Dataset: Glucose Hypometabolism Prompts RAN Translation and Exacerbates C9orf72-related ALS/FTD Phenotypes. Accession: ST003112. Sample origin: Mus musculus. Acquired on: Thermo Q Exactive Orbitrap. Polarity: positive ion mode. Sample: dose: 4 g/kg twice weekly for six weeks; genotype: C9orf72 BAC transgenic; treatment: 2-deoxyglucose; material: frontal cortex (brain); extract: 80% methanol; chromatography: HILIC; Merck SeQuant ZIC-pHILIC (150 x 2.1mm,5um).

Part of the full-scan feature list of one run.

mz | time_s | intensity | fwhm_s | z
158.012 | 478 | 3.2e4 | 14 | -
271.139 | 478 | 3.2e4 | 11 | -
99.080 | 478 | 3.1e4 | 13 | -
134.117 | 479 | 2.5e5 | 18 | -
268.103 | 479 | 2.5e5 | 14 | 1
203.124 | 479 | 1.8e5 | 12 | -
186.098 | 479 | 1.2e5 | 13 | -
180.101 | 479 | 9.7e4 | 20 | -
141.102 | 479 | 7.6e4 | 17 | -
260.196 | 479 | 7.3e4 | 14 | -
635.194 | 479 | 6.7e4 | 8 | -
204.086 | 479 | 5.6e4 | 23 | -
226.047 | 479 | 5.1e4 | 24 | -
198.167 | 479 | 4.6e4 | 24 | -
216.170 | 479 | 4.5e4 | 10 | -
143.092 | 479 | 3.9e4 | 7 | -
200.033 | 479 | 3.3e4 | 25 | -
228.195 | 479 | 3.3e4 | 16 | -
140.081 | 479 | 3.1e4 | 12 | -
184.107 | 479 | 3.0e4 | 13 | -
152.070 | 481 | 2.7e5 | 12 | -
213.122 | 481 | 2.5e5 | 46 | -
215.138 | 481 | 2.3e5 | 12 | -
199.038 | 481 | 1.6e5 | 116 | -
117.102 | 481 | 1.1e5 | 29 | -
211.112 | 481 | 1.1e5 | 12 | -
192.122 | 481 | 7.8e4 | 10 | -
244.078 | 481 | 7.7e4 | 13 | -
385.074 | 481 | 7.4e4 | 10 | -
165.113 | 481 | 6.8e4 | 20 | -
118.081 | 481 | 6.1e4 | 6 | -
174.098 | 481 | 5.6e4 | 19 | -
233.914 | 481 | 4.7e4 | 14 | -
170.117 | 481 | 4.4e4 | 12 | -
400.242 | 481 | 4.4e4 | 19 | -
189.035 | 481 | 3.7e4 | 10 | -
186.075 | 481 | 3.5e4 | 17 | -
252.014 | 481 | 3.5e4 | 7 | -
146.980 | 482 | 2.8e5 | 25 | -
137.070 | 482 | 2.1e5 | 22 | -
103.086 | 482 | 1.2e5 | 51 | -
242.113 | 482 | 6.7e4 | 11 | -
271.111 | 482 | 5.5e4 | 10 | -
128.081 | 482 | 4.4e4 | 17 | -
149.059 | 482 | 4.1e4 | 17 | -
245.148 | 482 | 3.9e4 | 8 | -
126.102 | 482 | 3.8e4 | 19 | -
156.101 | 482 | 3.4e4 | 11 | -
192.101 | 482 | 3.0e4 | 14 | -
217.117 | 483 | 2.5e5 | 11 | -
213.098 | 483 | 2.3e5 | 54 | -
168.122 | 483 | 1.3e5 | 65 | -
128.070 | 483 | 8.9e4 | 88 | -
153.065 | 483 | 4.3e4 | 17 | -
94.065 | 484 | 3.2e5 | 18 | -
116.065 | 484 | 2.7e5 | 6 | -
214.090 | 484 | 1.6e5 | 51 | -
138.091 | 484 | 1.6e5 | 26 | -
260.093 | 484 | 1.4e5 | 7 | -
184.096 | 484 | 1.0e5 | 16 | -
190.107 | 484 | 9.7e4 | 45 | -
116.063 | 484 | 9.3e4 | 7 | -
80.049 | 484 | 8.2e4 | 42 | -
365.636 | 484 | 8.2e4 | 6 | -
270.143 | 484 | 7.9e4 | 23 | -
122.060 | 484 | 6.0e4 | 33 | -
120.065 | 484 | 5.6e4 | 18 | -
208.990 | 484 | 5.1e4 | 23 | -
372.234 | 484 | 4.8e4 | 12 | -
266.097 | 484 | 4.5e4 | 5 | -
157.075 | 484 | 4.3e4 | 16 | -
307.083 | 484 | 4.2e4 | 17 | -
307.123 | 484 | 3.9e4 | 10 | -
488.194 | 484 | 3.8e4 | 8 | -
170.081 | 484 | 3.5e4 | 5 | -
362.226 | 484 | 3.4e4 | 10 | -
200.175 | 485 | 3.4e5 | 16 | 1
443.181 | 485 | 2.5e5 | 11 | -
113.071 | 485 | 1.4e5 | 24 | -
287.026 | 485 | 1.2e5 | 12 | -
287.116 | 485 | 1.1e5 | 10 | -
248.134 | 485 | 1.0e5 | 11 | -
160.107 | 485 | 9.6e4 | 8 | -
139.086 | 485 | 7.6e4 | 14 | -
124.039 | 485 | 7.5e4 | 23 | -
359.227 | 485 | 7.3e4 | 10 | -
221.016 | 485 | 7.1e4 | 10 | -
156.076 | 485 | 6.4e4 | 14 | -
166.072 | 485 | 5.2e4 | 14 | -
126.091 | 485 | 4.6e4 | 22 | -
250.050 | 485 | 4.4e4 | 6 | -
134.059 | 485 | 3.8e4 | 17 | -
285.094 | 485 | 3.7e4 | 10 | -
194.047 | 485 | 3.5e4 | 6 | -
179.994 | 485 | 3.2e4 | 12 | -
421.199 | 487 | 3.2e5 | 17 | 1
364.133 | 487 | 1.3e5 | 8 | -
123.091 | 487 | 7.5e4 | 19 | -
89.059 | 487 | 7.0e4 | 23 | -
206.065 | 487 | 6.4e4 | 11 | -
381.120 | 487 | 3.7e4 | 12 | -
401.652 | 488 | 1.4e5 | 8 | -
219.018 | 488 | 1.3e5 | 10 | -
327.157 | 488 | 1.3e5 | 8 | -
307.038 | 488 | 1.3e5 | 16 | -
163.053 | 488 | 1.2e5 | 14 | -
503.214 | 488 | 1.1e5 | 11 | -
335.188 | 488 | 1.1e5 | 8 | -
220.070 | 488 | 7.9e4 | 10 | -
283.144 | 488 | 5.7e4 | 7 | -
488.222 | 488 | 4.9e4 | 13 | -
204.142 | 488 | 4.4e4 | 10 | -
112.039 | 488 | 3.7e4 | 19 | -
267.133 | 488 | 3.4e4 | 7 | -
296.611 | 488 | 3.4e4 | 12 | -
253.178 | 488 | 3.3e4 | 21 | -
217.154 | 489 | 1.4e5 | 8 | -
285.056 | 489 | 9.8e4 | 14 | -
239.085 | 489 | 9.6e4 | 14 | -
182.084 | 489 | 8.8e4 | 23 | -
168.076 | 489 | 8.1e4 | 13 | -
434.173 | 489 | 7.7e4 | 8 | -
496.198 | 489 | 6.7e4 | 5 | -
245.160 | 489 | 6.6e4 | 8 | -
142.086 | 489 | 5.3e4 | 23 | -
251.184 | 489 | 4.6e4 | 19 | -
278.132 | 490 | 4.2e5 | 12 | -
375.103 | 490 | 3.4e5 | 16 | -
510.205 | 490 | 3.1e5 | 12 | 1
296.109 | 490 | 2.3e5 | 11 | -
582.208 | 490 | 1.4e5 | 11 | -
255.064 | 490 | 1.1e5 | 13 | -
116.077 | 490 | 1.1e5 | 10 | -
302.206 | 490 | 1.1e5 | 10 | -
560.226 | 490 | 9.5e4 | 11 | -
116.078 | 490 | 7.9e4 | 11 | -
74.778 | 490 | 7.7e4 | 13 | -
316.087 | 490 | 7.6e4 | 11 | -
329.004 | 490 | 6.1e4 | 22 | -
347.106 | 490 | 5.6e4 | 8 | -
829.390 | 490 | 5.4e4 | 5 | -
288.120 | 490 | 4.6e4 | 10 | -
572.237 | 490 | 4.4e4 | 6 | -
553.264 | 491 | 2.9e5 | 10 | 1
273.154 | 491 | 1.5e5 | 13 | -
289.135 | 491 | 1.2e5 | 15 | -
198.025 | 491 | 8.7e4 | 12 | -
307.146 | 491 | 8.0e4 | 13 | -
651.230 | 491 | 6.3e4 | 6 | -
851.372 | 491 | 6.1e4 | 8 | -
299.131 | 493 | 1.6e5 | 13 | -
104.117 | 493 | 1.4e5 | 6 | -
228.097 | 493 | 6.2e4 | 11 | -
218.033 | 493 | 3.5e4 | 26 | -
204.994 | 494 | 1.0e5 | 85 | -
322.053 | 494 | 9.3e4 | 14 | -
104.134 | 494 | 8.4e4 | 15 | -
457.105 | 494 | 7.7e4 | 8 | -
299.140 | 494 | 6.8e4 | 12 | -
97.039 | 494 | 4.7e4 | 35 | -
219.097 | 495 | 4.7e5 | 11 | 1
306.079 | 495 | 3.7e5 | 19 | -
200.022 | 495 | 3.2e5 | 91 | -
329.128 | 495 | 1.5e5 | 13 | -
166.051 | 495 | 9.5e4 | 22 | -
359.125 | 495 | 7.1e4 | 16 | -
327.006 | 495 | 6.5e4 | 31 | -
158.092 | 495 | 6.5e4 | 12 | -
164.091 | 495 | 6.4e4 | 8 | -
206.991 | 495 | 6.1e4 | 43 | -
109.076 | 495 | 6.1e4 | 23 | -
184.045 | 495 | 3.8e4 | 17 | -
147.117 | 496 | 2.6e5 | 45 | -
241.078 | 496 | 1.6e5 | 15 | -
164.037 | 496 | 6.3e4 | 13 | -
88.075 | 497 | 3.2e5 | 7 | -
306.158 | 497 | 4.0e4 | 10 | -
104.096 | 499 | 1.7e5 | 7 | -
688.153 | 499 | 1.5e5 | 12 | 1
310.094 | 499 | 1.2e5 | 12 | -
104.079 | 499 | 8.2e4 | 10 | -
147.076 | 500 | 1.6e5 | 7 | -
175.022 | 500 | 7.9e4 | 15 | -
359.102 | 501 | 1.4e5 | 16 | -
332.076 | 501 | 6.5e4 | 12 | -
450.140 | 501 | 3.9e4 | 7 | -
182.031 | 502 | 2.4e5 | 124 | -
190.143 | 502 | 2.0e5 | 13 | 1
324.127 | 502 | 4.6e4 | 10 | -
444.123 | 502 | 3.4e4 | 7 | -
292.101 | 502 | 3.1e4 | 7 | -
130.049 | 504 | 1.4e5 | 28 | -
215.063 | 504 | 1.1e5 | 15 | -
104.135 | 504 | 9.2e4 | 11 | -
347.154 | 504 | 7.2e4 | 7 | -
515.213 | 504 | 5.7e4 | 11 | -
226.090 | 504 | 4.9e4 | 12 | -
310.069 | 504 | 4.1e4 | 10 | -
291.025 | 504 | 3.7e4 | 11 | -
146.018 | 504 | 3.2e4 | 11 | -
